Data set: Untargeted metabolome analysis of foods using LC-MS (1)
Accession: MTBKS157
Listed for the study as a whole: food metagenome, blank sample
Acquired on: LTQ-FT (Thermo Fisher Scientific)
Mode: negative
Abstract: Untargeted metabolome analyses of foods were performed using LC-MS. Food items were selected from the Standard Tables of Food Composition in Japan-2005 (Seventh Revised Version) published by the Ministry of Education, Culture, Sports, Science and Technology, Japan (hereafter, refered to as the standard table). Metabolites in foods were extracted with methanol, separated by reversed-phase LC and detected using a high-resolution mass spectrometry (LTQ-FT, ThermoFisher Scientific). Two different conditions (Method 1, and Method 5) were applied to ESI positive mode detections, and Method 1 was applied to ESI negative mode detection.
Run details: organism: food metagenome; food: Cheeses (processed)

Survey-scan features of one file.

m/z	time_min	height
1459.764	37.47	2.2e5
663.310	37.47	2.0e5
666.797	37.49	2.0e5
1334.604	37.49	1.8e5
887.417	37.52	2.5e5
797.406	37.55	1.8e5
1239.602	37.57	1.4e6
619.297	37.57	4.9e5
1013.533	37.57	3.8e5
757.355	37.65	1.3e6
454.267	37.65	8.4e5
1018.531	37.68	1.5e6
843.338	37.68	5.3e5
783.426	37.68	1.8e5
996.482	37.73	3.3e6
638.281	37.76	2.0e5
920.486	37.78	2.0e5
650.388	37.81	2.7e5
1139.557	37.84	1.4e6
899.485	37.84	7.6e5
328.152	37.84	3.3e5
1255.639	37.86	4.7e5
572.331	37.89	2.6e5
1126.531	37.92	6.0e5
1097.594	37.95	5.2e6
243.172	37.95	2.5e5
392.183	37.95	2.2e5
487.351	37.95	1.9e5
830.416	38.00	8.0e5
894.448	38.04	3.2e5
501.256	38.07	1.2e7
1003.520	38.07	5.3e6
1330.680	38.07	2.2e5
828.410	38.10	6.5e6
1282.645	38.13	2.2e5
956.497	38.13	2.2e5
454.231	38.15	3.0e5
780.376	38.18	6.4e5
1196.563	38.24	1.8e5
770.404	38.35	3.1e6
817.431	38.35	4.5e5
544.263	38.35	2.8e5
714.341	38.35	2.4e5
666.383	38.35	2.1e5
636.373	38.37	2.7e5
928.405	38.45	2.3e6
976.546	38.45	5.4e5
1345.718	38.45	5.3e5
714.350	38.48	7.1e5
657.321	38.51	6.4e5
783.437	38.51	2.2e5
1148.687	38.54	1.7e5
939.444	38.57	2.3e5
646.257	38.60	4.3e5
1040.411	38.63	1.8e5
778.909	38.71	1.4e6
1134.652	38.71	1.2e6
729.342	38.71	4.5e5
867.458	38.74	9.2e5
839.452	38.74	1.7e5
715.278	38.77	2.1e6
1039.500	38.77	1.2e6
909.419	38.82	7.4e5
762.353	38.82	4.7e5
791.374	38.82	2.2e5
825.437	38.82	2.0e5
888.470	38.89	6.2e5
682.379	38.99	5.8e5
1313.689	39.03	2.2e5
1295.742	39.03	2.1e5
950.466	39.03	1.9e5
1283.690	39.03	1.7e5
600.300	39.07	9.0e6
1201.613	39.07	8.7e5
824.338	39.07	2.1e5
630.298	39.11	4.0e7
1261.609	39.11	6.3e6
1231.610	39.11	3.7e6
612.290	39.11	3.0e5
877.481	39.28	4.9e5
1177.650	39.31	6.2e5
996.503	39.34	1.9e5
370.162	39.34	1.7e5
543.279	39.37	3.1e5
1155.588	39.37	2.1e5
546.341	39.40	4.2e6
1139.698	39.40	5.3e5
592.347	39.40	4.5e5
696.405	39.43	6.8e5
917.512	39.43	2.6e5
953.380	39.43	2.5e5
717.331	39.43	2.2e5
631.345	39.46	8.8e5
759.342	39.49	2.5e5
370.162	39.51	4.2e5
687.320	39.53	6.7e5
500.273	39.53	4.3e5
1033.607	39.53	3.9e5
767.324	39.53	2.2e5
557.294	39.53	2.1e5
857.428	39.60	8.4e5
1028.497	39.60	5.2e5
987.539	39.60	3.0e5
744.343	39.60	2.3e5
357.215	39.63	7.2e5
728.385	39.63	3.2e5
701.337	39.68	2.2e5
486.257	39.71	1.3e7
973.521	39.71	1.0e7
844.479	39.71	4.6e6
1144.590	39.71	4.5e6
715.436	39.71	2.5e6
1015.547	39.71	1.6e6
357.214	39.71	1.4e6
615.300	39.71	2.8e5
1315.663	39.79	3.2e5
850.441	39.79	1.9e5
657.325	39.82	5.9e6
660.229	39.86	3.6e5
788.406	39.88	2.0e5
875.428	39.88	1.7e5
811.408	39.93	3.8e5
751.483	40.01	4.7e5
601.284	40.01	2.8e5
769.457	40.07	4.6e5
551.284	40.07	2.6e5
899.484	40.10	4.7e5
666.239	40.12	6.2e5
1138.569	40.12	5.6e5
789.858	40.12	4.4e5
816.374	40.12	2.1e5
1464.726	40.15	3.5e5
714.347	40.15	3.1e5
985.002	40.15	2.6e5
961.999	40.18	8.6e5
911.465	40.26	2.9e5
663.335	40.29	1.6e6
716.293	40.29	5.7e5
875.438	40.32	5.6e5
1106.563	40.34	1.8e6
592.299	40.34	4.9e5
904.978	40.34	3.8e5
812.431	40.37	6.3e5
1297.720	40.37	3.6e5
1004.507	40.37	3.3e5
927.981	40.37	2.1e5
600.325	40.37	1.7e5
858.448	40.40	2.4e5
1018.413	40.43	5.4e6
1193.660	40.45	2.0e5
902.513	40.51	4.9e5
1065.525	40.51	2.2e5
660.383	40.54	1.0e7
601.285	40.54	4.9e5
706.390	40.54	3.8e5
1367.785	40.54	3.5e5
1135.627	40.56	1.9e5
897.434	40.56	1.9e5
1234.168	40.59	5.5e5
903.469	40.64	2.1e7
903.971	40.64	1.6e6
1145.599	40.64	4.9e5
1355.712	40.64	3.9e5
939.447	40.64	2.2e5
1118.553	40.67	7.4e6
609.374	40.70	2.1e5
989.510	40.73	4.9e6
1352.217	40.73	5.2e5
517.216	40.73	2.6e5
899.973	40.76	2.8e6
946.465	40.76	2.4e5
882.442	40.78	3.3e5
960.418	40.78	2.4e5
1056.561	40.78	1.8e5
967.510	40.81	2.4e6
1393.798	40.89	1.7e6
696.393	40.96	3.7e7
1486.831	40.96	5.0e5
1184.648	41.00	2.1e5
789.426	41.04	1.1e7
835.433	41.04	9.0e5
789.929	41.04	4.4e5
787.332	41.07	3.3e5
825.404	41.07	1.8e5
1283.695	41.15	2.2e5
1096.557	41.15	2.0e5
585.326	41.17	3.9e5
586.288	41.19	1.5e6
1169.553	41.19	3.4e5
643.314	41.19	2.8e5
1018.542	41.25	7.5e5
739.378	41.25	5.6e5
1041.545	41.25	2.7e5
933.471	41.27	2.7e5
1492.790	41.30	1.9e5
1366.672	41.32	1.2e6
682.830	41.32	8.5e5
713.383	41.35	1.3e7
921.522	41.35	6.1e5
1028.445	41.35	3.9e5
